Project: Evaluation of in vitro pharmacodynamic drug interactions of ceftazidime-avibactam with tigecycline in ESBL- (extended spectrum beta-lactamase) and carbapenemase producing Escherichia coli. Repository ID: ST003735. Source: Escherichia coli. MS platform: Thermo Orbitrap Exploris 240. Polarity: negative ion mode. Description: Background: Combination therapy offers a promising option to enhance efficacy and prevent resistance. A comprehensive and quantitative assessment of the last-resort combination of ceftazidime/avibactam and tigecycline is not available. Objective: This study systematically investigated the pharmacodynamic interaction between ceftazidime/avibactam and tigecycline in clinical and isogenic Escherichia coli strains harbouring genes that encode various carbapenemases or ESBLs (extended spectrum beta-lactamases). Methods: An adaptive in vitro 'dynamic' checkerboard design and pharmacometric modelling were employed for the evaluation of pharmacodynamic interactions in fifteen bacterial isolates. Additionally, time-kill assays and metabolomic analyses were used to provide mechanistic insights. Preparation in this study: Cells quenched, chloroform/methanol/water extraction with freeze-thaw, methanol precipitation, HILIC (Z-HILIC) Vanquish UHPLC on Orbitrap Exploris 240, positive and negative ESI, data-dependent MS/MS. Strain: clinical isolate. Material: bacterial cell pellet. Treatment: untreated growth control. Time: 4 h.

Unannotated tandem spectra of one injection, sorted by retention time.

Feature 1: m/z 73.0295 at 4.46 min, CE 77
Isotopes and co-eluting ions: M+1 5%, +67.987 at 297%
• 73.030 — 999
• 56.492 — 51

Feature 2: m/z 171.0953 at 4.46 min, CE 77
• 154.069 — 999
• 110.081 — 664
• 66.016 — 595
• 161.826 — 594
• 140.075 — 573

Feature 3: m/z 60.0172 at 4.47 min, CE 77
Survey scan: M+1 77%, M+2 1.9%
• 60.017 — 999

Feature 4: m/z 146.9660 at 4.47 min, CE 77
• 61.988 — 999
• 71.050 — 85
• 45.994 — 57

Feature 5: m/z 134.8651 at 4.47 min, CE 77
• 134.866 — 999
• 99.926 — 38

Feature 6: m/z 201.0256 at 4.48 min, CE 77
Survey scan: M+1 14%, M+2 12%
• 59.014 — 999
• 201.027 — 63
• 140.005 — 56
• 68.961 — 54
• 159.015 — 54
• 178.018 — 50

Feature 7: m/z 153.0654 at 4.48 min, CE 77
• 66.038 — 999
• 53.271 — 926
• 85.356 — 904
• 85.171 — 897
• 43.216 — 894
• 109.591 — 841
• 42.291 — 821
• 50.511 — 818
• 40.835 — 810

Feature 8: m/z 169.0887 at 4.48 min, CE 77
• 169.089 — 999
• 152.063 — 624

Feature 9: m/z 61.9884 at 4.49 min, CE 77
• 61.988 — 999
• 45.993 — 62

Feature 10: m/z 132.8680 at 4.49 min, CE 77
• 132.868 — 999
• 65.015 — 20
• 83.163 — 19
• 97.403 — 18
• 44.936 — 18
• 97.169 — 16

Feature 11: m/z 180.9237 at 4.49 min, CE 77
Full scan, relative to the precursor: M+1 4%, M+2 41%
• 83.025 — 999
• 180.923 — 298
• 46.056 — 108
• 49.077 — 108
• 146.930 — 106
• 42.958 — 96
• 109.912 — 93
• 64.040 — 90
• 53.922 — 88

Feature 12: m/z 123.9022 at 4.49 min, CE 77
• 123.902 — 999
• 54.584 — 80

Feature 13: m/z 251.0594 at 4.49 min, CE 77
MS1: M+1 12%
• 69.385 — 999
• 95.186 — 971

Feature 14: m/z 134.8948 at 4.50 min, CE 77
• 134.894 — 999
• 99.926 — 169
• 48.983 — 62
• 108.029 — 60
• 54.990 — 57

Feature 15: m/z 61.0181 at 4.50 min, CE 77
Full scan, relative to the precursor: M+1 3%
• 61.018 — 999

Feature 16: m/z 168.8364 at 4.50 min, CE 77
• 168.837 — 999
• 152.062 — 690
• 83.038 — 228
• 99.948 — 226
• 50.051 — 222

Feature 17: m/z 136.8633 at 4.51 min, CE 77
• 136.863 — 999
• 90.096 — 73
• 46.002 — 61
• 133.914 — 55
• 43.928 — 53

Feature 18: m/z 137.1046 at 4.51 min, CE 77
• 137.105 — 999
• 90.096 — 12

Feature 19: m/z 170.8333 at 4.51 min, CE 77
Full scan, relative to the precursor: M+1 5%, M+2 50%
• 170.834 — 999
• 154.069 — 283
• 153.855 — 145

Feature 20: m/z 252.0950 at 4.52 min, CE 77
• 170.092 — 999
• 153.065 — 707
• 153.052 — 136
• 149.094 — 121
• 67.081 — 117
• 55.963 — 117

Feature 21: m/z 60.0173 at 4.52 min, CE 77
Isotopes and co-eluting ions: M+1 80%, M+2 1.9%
• 60.017 — 999

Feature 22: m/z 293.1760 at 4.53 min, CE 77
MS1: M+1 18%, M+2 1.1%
• 221.155 — 999
• 236.106 — 636
• 220.147 — 565
• 71.014 — 83
• 192.116 — 75
• 220.172 — 58
• 96.960 — 56
• 274.882 — 52
• 293.178 — 45

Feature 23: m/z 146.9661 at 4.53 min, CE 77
• 61.988 — 999
• 71.050 — 74

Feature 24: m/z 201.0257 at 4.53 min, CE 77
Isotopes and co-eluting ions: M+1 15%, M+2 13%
• 59.014 — 999
• 149.041 — 59
• 129.963 — 55
• 157.038 — 47

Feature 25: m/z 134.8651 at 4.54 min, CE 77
• 134.866 — 999
• 130.926 — 18
• 129.110 — 17

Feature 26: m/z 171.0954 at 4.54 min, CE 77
• 154.069 — 999
• 83.736 — 474
• 47.854 — 454
• 65.191 — 433

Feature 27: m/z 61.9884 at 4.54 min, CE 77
• 61.988 — 999
• 45.994 — 62

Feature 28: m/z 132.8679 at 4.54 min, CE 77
• 132.868 — 999
• 71.676 — 17
• 54.808 — 16
• 55.728 — 15

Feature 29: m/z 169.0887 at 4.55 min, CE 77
• 169.089 — 999
• 72.009 — 746
• 152.062 — 686
• 44.054 — 487

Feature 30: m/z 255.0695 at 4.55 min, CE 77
• 61.988 — 999
• 219.901 — 111
